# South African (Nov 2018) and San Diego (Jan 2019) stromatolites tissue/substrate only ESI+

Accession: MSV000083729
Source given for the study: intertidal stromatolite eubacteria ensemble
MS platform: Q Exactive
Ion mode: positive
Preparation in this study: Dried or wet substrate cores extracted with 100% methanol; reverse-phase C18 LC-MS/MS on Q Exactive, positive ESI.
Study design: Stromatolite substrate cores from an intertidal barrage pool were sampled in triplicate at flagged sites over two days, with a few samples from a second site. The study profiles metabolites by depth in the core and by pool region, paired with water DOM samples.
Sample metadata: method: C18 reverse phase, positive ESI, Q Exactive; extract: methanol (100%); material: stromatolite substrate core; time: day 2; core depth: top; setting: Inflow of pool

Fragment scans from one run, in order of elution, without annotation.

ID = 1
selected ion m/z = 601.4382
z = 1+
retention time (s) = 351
mz  abundance
170.8953  25
309.2097  43
311.1891  47
324.8139  26
325.2051  186
327.2209  252
329.1986  30
337.2055  87
339.2214  182
343.2157  49
353.2372  49
355.2140  50
355.2521  39
393.2694  84
517.3951  74
519.4078  42
533.3932  35
535.4032  87
537.4191  93
553.4127  215
555.4296  1000
601.4323  132

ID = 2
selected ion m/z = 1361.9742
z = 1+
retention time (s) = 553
mz  abundance
491.4072  246
539.2414  1000
615.2534  43
687.3719  20
832.5775  21
893.5511  171
1333.7473  22

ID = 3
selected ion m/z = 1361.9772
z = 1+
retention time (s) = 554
mz  abundance
268.8269  23
395.3685  27
458.3984  25
465.3046  28
491.4068  362
492.4093  175
539.2415  1000
540.2447  646
893.5527  97
894.5600  208
896.1609  29

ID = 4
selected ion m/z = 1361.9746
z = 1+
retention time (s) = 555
mz  abundance
396.4472  28
491.4072  382
492.4104  236
539.2416  1000
540.2448  670
615.2559  51
616.2671  32
620.3708  29
786.1962  26
893.5510  83
894.5598  183
1308.7300  33

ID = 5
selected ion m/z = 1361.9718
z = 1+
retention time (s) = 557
mz  abundance
116.1297  25
193.9807  25
200.8332  29
233.1973  30
426.2219  27
458.2766  28
491.4081  462
492.4082  226
539.2411  1000
540.2440  710
540.3220  45
615.2576  49
616.2605  42
893.5530  131
894.5552  248
1215.3949  31

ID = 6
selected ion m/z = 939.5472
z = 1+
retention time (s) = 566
mz  abundance
118.0258  37
497.1817  113
524.1714  52
556.1954  1000
569.2018  107
574.2096  57
597.2087  59
629.2245  799
661.2584  76
783.0572  44
850.3768  43
919.0045  43

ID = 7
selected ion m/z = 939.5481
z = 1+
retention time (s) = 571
mz  abundance
497.1833  161
524.1729  29
556.1959  1000
569.2025  74
629.2247  645
661.2468  20

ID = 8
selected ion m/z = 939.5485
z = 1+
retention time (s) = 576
mz  abundance
497.1822  136
556.1958  1000
569.2034  65
574.2085  24
629.2247  654
661.2498  25

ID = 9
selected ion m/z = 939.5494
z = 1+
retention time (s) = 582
mz  abundance
198.0466  23
337.2232  26
497.1843  135
556.1956  1000
569.2068  36
598.4944  29
629.2266  537
661.2561  67

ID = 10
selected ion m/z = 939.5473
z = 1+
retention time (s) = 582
mz  abundance
274.8686  29
275.9975  34
345.9733  29
378.2221  32
383.8669  31
497.1802  156
556.1959  1000
563.6158  32
629.2248  658
661.2482  61

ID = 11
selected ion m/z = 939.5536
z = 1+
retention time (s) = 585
mz  abundance
353.1053  66
366.6753  65
429.1088  79
497.1795  218
556.1957  1000
629.2243  785
735.3935  82
748.3628  66
771.0404  69

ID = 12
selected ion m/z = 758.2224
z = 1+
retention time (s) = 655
mz  abundance
91.0574  289
133.1316  58
149.0449  119
167.0559  332
221.0843  109
225.0427  194
239.0954  221
281.0520  109
283.0309  67
285.0101  72
299.0616  1000
344.9756  126
355.0709  165
359.0286  323
403.2572  53
415.0390  82
429.0863  126
472.8141  49
503.1074  82
614.5861  55
737.7756  64

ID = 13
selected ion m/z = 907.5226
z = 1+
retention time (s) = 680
mz  abundance
173.9612  60
227.0962  56
301.7694  54
312.9395  49
363.9919  60
495.1658  88
496.1702  168
541.2068  95
553.2221  508
569.2019  1000
597.1953  163
601.2244  54
628.2179  112
629.2227  484
848.4780  53

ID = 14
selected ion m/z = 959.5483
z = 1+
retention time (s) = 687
mz  abundance
260.2498  55
410.1946  53
527.4926  64
545.2140  496
577.2382  166
621.2312  1000
649.2241  270
665.4874  61
927.5241  314

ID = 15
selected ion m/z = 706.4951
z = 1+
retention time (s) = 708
mz  abundance
87.0908  27
104.0412  29
190.1809  28
327.0786  106
383.1397  309
439.2030  530
495.2659  1000
551.3280  461
607.3905  417
663.4517  347

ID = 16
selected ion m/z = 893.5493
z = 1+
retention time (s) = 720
mz  abundance
481.1872  56
482.1895  111
510.2002  32
538.2352  22
539.2415  1000
614.2379  101
615.2424  258
893.5546  70

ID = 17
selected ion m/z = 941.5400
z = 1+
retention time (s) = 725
mz  abundance
111.0529  22
375.3522  20
384.7402  21
400.7143  26
484.1934  27
499.2054  24
527.2051  1000
559.2283  174
581.2390  318
603.2246  52
631.2160  128
663.2410  62
772.3600  23
859.5273  59
881.5158  129
941.5337  119

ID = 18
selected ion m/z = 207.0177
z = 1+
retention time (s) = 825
mz  abundance
115.9641  1000
116.9718  54
133.9746  219
148.0867  28
156.9906  50
165.1137  38
165.9909  80
184.0015  122
